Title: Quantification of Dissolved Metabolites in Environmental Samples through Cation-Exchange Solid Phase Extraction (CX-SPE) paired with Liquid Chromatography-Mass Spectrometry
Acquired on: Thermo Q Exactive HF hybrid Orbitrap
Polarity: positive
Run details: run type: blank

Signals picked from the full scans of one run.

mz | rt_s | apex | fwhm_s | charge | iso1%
620.943 | 241 | 1.7e4 | 21 | - | -
170.096 | 241 | 1.6e4 | 17 | - | -
156.138 | 241 | 1.6e4 | 10 | - | -
167.154 | 241 | 1.4e4 | 8 | - | -
474.144 | 242 | 3.1e4 | 50 | - | -
194.129 | 242 | 2.2e4 | 17 | - | -
493.327 | 242 | 2.1e4 | 12 | - | -
318.300 | 242 | 1.9e4 | 31 | - | -
255.207 | 242 | 1.7e4 | 15 | - | -
695.145 | 242 | 1.6e4 | 15 | - | -
150.128 | 242 | 1.5e4 | 8 | - | -
147.984 | 242 | 1.4e4 | 9 | - | -
340.123 | 243 | 2.4e4 | 8 | - | -
132.056 | 243 | 2.3e4 | 41 | - | -
141.139 | 243 | 2.2e4 | 86 | - | -
94.053 | 243 | 1.8e4 | 5 | - | -
105.045 | 244 | 1.1e5 | 8 | - | -
153.066 | 244 | 1.9e4 | 9 | - | -
245.095 | 244 | 1.8e4 | 8 | - | -
163.087 | 244 | 1.7e4 | 17 | - | -
400.992 | 244 | 1.5e4 | 7 | - | -
161.005 | 245 | 3.4e4 | 14 | - | -
109.102 | 245 | 2.9e4 | 74 | - | -
355.102 | 245 | 2.4e4 | 62 | - | -
227.276 | 245 | 2.2e4 | 28 | - | -
536.165 | 245 | 2.0e4 | 10 | - | -
211.294 | 245 | 1.9e4 | 15 | - | -
136.971 | 245 | 1.9e4 | 43 | - | -
422.203 | 245 | 1.8e4 | 14 | - | -
302.138 | 245 | 1.7e4 | 24 | - | -
257.152 | 246 | 1.0e5 | 74 | - | -
358.234 | 246 | 2.0e4 | 13 | - | -
163.123 | 246 | 1.6e4 | 10 | - | -
371.327 | 246 | 1.6e4 | 10 | - | -
401.207 | 246 | 1.6e4 | 5 | - | -
110.060 | 247 | 1.1e5 | 25 | - | -
127.050 | 247 | 2.1e4 | 13 | - | -
82.945 | 247 | 2.0e4 | 35 | - | -
88.022 | 247 | 2.0e4 | 9 | - | -
174.112 | 247 | 1.9e4 | 11 | - | -
105.034 | 247 | 1.8e4 | 25 | - | -
164.118 | 247 | 1.8e4 | 10 | - | -
172.097 | 248 | 3.7e4 | 32 | - | -
153.102 | 248 | 2.6e4 | 96 | - | -
150.091 | 248 | 2.0e4 | 24 | - | -
294.134 | 249 | 2.0e4 | 10 | - | -
185.129 | 249 | 1.4e4 | 7 | - | -
308.197 | 251 | 2.0e4 | 19 | - | -
370.186 | 251 | 1.9e4 | 19 | - | -
84.058 | 251 | 1.7e4 | 8 | - | -
388.197 | 251 | 1.7e4 | 12 | - | -
219.047 | 251 | 1.7e4 | 9 | - | -
131.082 | 252 | 2.4e4 | 34 | - | -
369.101 | 252 | 2.4e4 | 20 | - | -
143.118 | 252 | 2.1e4 | 38 | - | -
218.211 | 252 | 2.1e4 | 19 | - | -
141.113 | 252 | 2.0e4 | 39 | - | -
177.113 | 252 | 1.9e4 | 29 | - | -
695.145 | 252 | 1.9e4 | 9 | - | -
289.176 | 252 | 1.9e4 | 13 | - | -
110.080 | 252 | 1.8e4 | 18 | - | -
335.159 | 252 | 1.8e4 | 8 | - | -
95.050 | 252 | 1.8e4 | 13 | - | -
146.118 | 252 | 1.7e4 | 7 | - | -
180.113 | 252 | 1.6e4 | 15 | - | -
105.045 | 253 | 1.1e5 | 7 | - | -
98.084 | 253 | 5.2e4 | 20 | - | -
224.100 | 253 | 3.1e4 | 170 | - | -
82.049 | 253 | 1.8e4 | 10 | - | -
155.082 | 253 | 1.5e4 | 8 | - | -
153.066 | 253 | 1.5e4 | 6 | - | -
423.120 | 254 | 2.3e4 | 21 | - | -
113.060 | 254 | 2.1e4 | 27 | - | -
251.223 | 254 | 1.8e4 | 8 | - | -
152.107 | 254 | 1.7e4 | 9 | - | -
100.051 | 254 | 1.6e4 | 15 | - | -
159.031 | 254 | 1.5e4 | 9 | - | -
340.123 | 255 | 1.7e4 | 7 | - | -
116.090 | 255 | 1.7e4 | 8 | - | -
212.164 | 255 | 1.6e4 | 13 | - | -
182.118 | 256 | 2.2e4 | 29 | - | -
318.300 | 256 | 1.9e4 | 22 | - | -
135.067 | 256 | 1.8e4 | 10 | - | -
245.194 | 256 | 1.8e4 | 7 | - | -
89.080 | 257 | 2.2e4 | 20 | - | -
82.053 | 257 | 1.8e4 | 14 | - | -
242.285 | 257 | 1.7e4 | 6 | - | -
82.066 | 257 | 1.6e4 | 4 | - | -
61.068 | 257 | 1.5e4 | 6 | - | -
466.991 | 257 | 1.5e4 | 7 | - | -
392.192 | 257 | 1.4e4 | 6 | - | -
173.140 | 258 | 2.5e4 | 18 | - | -
100.087 | 258 | 2.0e4 | 31 | - | -
277.155 | 258 | 2.0e4 | 6 | - | -
226.211 | 258 | 1.9e4 | 29 | - | -
255.207 | 258 | 1.8e4 | 13 | - | -
215.088 | 258 | 1.7e4 | 20 | - | -
88.022 | 258 | 1.3e4 | 6 | - | -
105.045 | 259 | 1.0e5 | 4 | - | -
663.453 | 259 | 2.0e4 | 24 | - | -
234.185 | 259 | 1.9e4 | 15 | - | -
388.254 | 259 | 1.6e4 | 6 | - | -
316.176 | 259 | 1.4e4 | 11 | - | -
245.079 | 260 | 2.2e4 | 96 | - | -
139.050 | 263 | 8.3e4 | 24 | - | -
198.112 | 263 | 2.3e4 | 63 | - | -
138.969 | 263 | 2.0e4 | 14 | - | -
141.066 | 263 | 2.0e4 | 49 | - | -
144.081 | 263 | 1.8e4 | 21 | - | -
406.056 | 263 | 1.8e4 | 23 | - | -
405.199 | 264 | 9.1e4 | 151 | - | -
126.077 | 264 | 3.0e4 | 29 | - | -
505.120 | 264 | 3.0e4 | 106 | - | -
358.162 | 264 | 2.6e4 | 27 | - | -
217.107 | 264 | 2.3e4 | 50 | - | -
421.233 | 264 | 2.1e4 | 53 | - | -
695.145 | 264 | 1.8e4 | 12 | - | -
152.118 | 264 | 1.6e4 | 42 | - | -
141.102 | 264 | 1.6e4 | 18 | - | -
156.081 | 264 | 1.5e4 | 10 | - | -
185.129 | 264 | 1.5e4 | 10 | - | -
286.201 | 264 | 1.4e4 | 8 | - | -
105.045 | 264 | 1.2e5 | 9 | - | -
122.024 | 264 | 3.2e4 | 15 | - | -
198.185 | 264 | 2.7e4 | 261 | - | -
506.206 | 264 | 2.4e4 | 89 | - | -
151.032 | 264 | 2.3e4 | 10 | - | -
108.056 | 264 | 2.0e4 | 24 | - | -
335.978 | 264 | 1.9e4 | 7 | - | -
164.107 | 264 | 1.9e4 | 17 | - | -
121.076 | 264 | 1.7e4 | 21 | - | -
174.112 | 264 | 1.7e4 | 8 | - | -
147.984 | 264 | 1.6e4 | 6 | - | -
111.081 | 264 | 1.6e4 | 15 | - | -
310.310 | 264 | 1.6e4 | 8 | - | -
140.071 | 264 | 1.6e4 | 8 | - | -
353.207 | 265 | 3.8e4 | 249 | - | -
140.034 | 265 | 2.2e4 | 16 | - | -
82.945 | 265 | 2.1e4 | 9 | - | -
78.956 | 265 | 2.0e4 | 20 | - | -
416.373 | 265 | 1.8e4 | 6 | - | -
216.066 | 265 | 1.7e4 | 37 | - | -
170.129 | 265 | 1.7e4 | 13 | - | -
135.067 | 265 | 1.7e4 | 7 | - | -
258.243 | 265 | 1.6e4 | 16 | - | -
117.103 | 266 | 2.5e4 | 178 | - | -
215.103 | 266 | 2.1e4 | 25 | - | -
61.061 | 266 | 2.1e4 | 41 | - | -
164.136 | 266 | 2.0e4 | 13 | - | -
113.060 | 266 | 2.0e4 | 13 | - | -
134.097 | 266 | 2.0e4 | 7 | - | -
369.101 | 266 | 1.9e4 | 8 | - | -
220.169 | 266 | 1.8e4 | 35 | - | -
277.155 | 266 | 1.6e4 | 8 | - | -
146.081 | 267 | 2.4e4 | 29 | - | -
506.039 | 267 | 2.4e4 | 68 | - | -
466.991 | 267 | 2.2e4 | 5 | - | -
246.134 | 267 | 2.2e4 | 13 | - | -
88.022 | 267 | 1.8e4 | 34 | - | -
94.053 | 268 | 2.2e4 | 40 | - | -
308.197 | 268 | 2.0e4 | 9 | - | -
152.071 | 269 | 2.5e4 | 39 | - | -
227.270 | 269 | 2.3e4 | 19 | - | -
101.108 | 269 | 2.2e4 | 27 | - | -
202.108 | 269 | 1.9e4 | 13 | - | -
382.201 | 269 | 1.8e4 | 7 | - | -
211.107 | 269 | 1.4e4 | 7 | - | -
219.047 | 269 | 1.4e4 | 8 | - | -
452.322 | 270 | 2.5e4 | 45 | - | -
194.129 | 270 | 2.3e4 | 42 | - | -
168.065 | 270 | 1.8e4 | 11 | - | -
251.985 | 270 | 1.7e4 | 20 | - | -
164.118 | 270 | 1.6e4 | 7 | - | -
178.986 | 271 | 2.2e4 | 48 | - | -
316.175 | 271 | 1.9e4 | 16 | - | -
180.113 | 271 | 1.8e4 | 8 | - | -
67.030 | 272 | 2.2e4 | 70 | - | -
436.342 | 273 | 2.2e4 | 54 | - | -
493.327 | 273 | 2.1e4 | 34 | - | -
86.097 | 273 | 1.9e4 | 11 | - | -
234.185 | 273 | 1.9e4 | 14 | - | -
137.082 | 273 | 1.7e4 | 24 | - | -
255.207 | 273 | 1.7e4 | 10 | - | -
282.030 | 274 | 6.1e4 | 329 | - | -
84.045 | 274 | 2.3e4 | 53 | - | -
381.110 | 274 | 1.6e4 | 8 | - | -
218.211 | 275 | 1.8e4 | 25 | - | -
212.901 | 276 | 2.7e4 | 57 | - | -
211.294 | 276 | 2.6e4 | 62 | - | -
252.137 | 276 | 2.1e4 | 15 | - | -
150.091 | 276 | 2.0e4 | 8 | - | -
215.103 | 276 | 1.9e4 | 5 | - | -
406.203 | 276 | 1.8e4 | 23 | - | -
149.060 | 276 | 1.7e4 | 6 | - | -
216.124 | 276 | 1.6e4 | 15 | - | -
420.121 | 277 | 1.0e5 | 112 | - | -
106.053 | 277 | 8.5e4 | 499 | - | -
133.064 | 277 | 4.6e4 | 428 | - | -
123.081 | 277 | 3.0e4 | 119 | - | -
411.260 | 277 | 2.9e4 | 313 | - | -
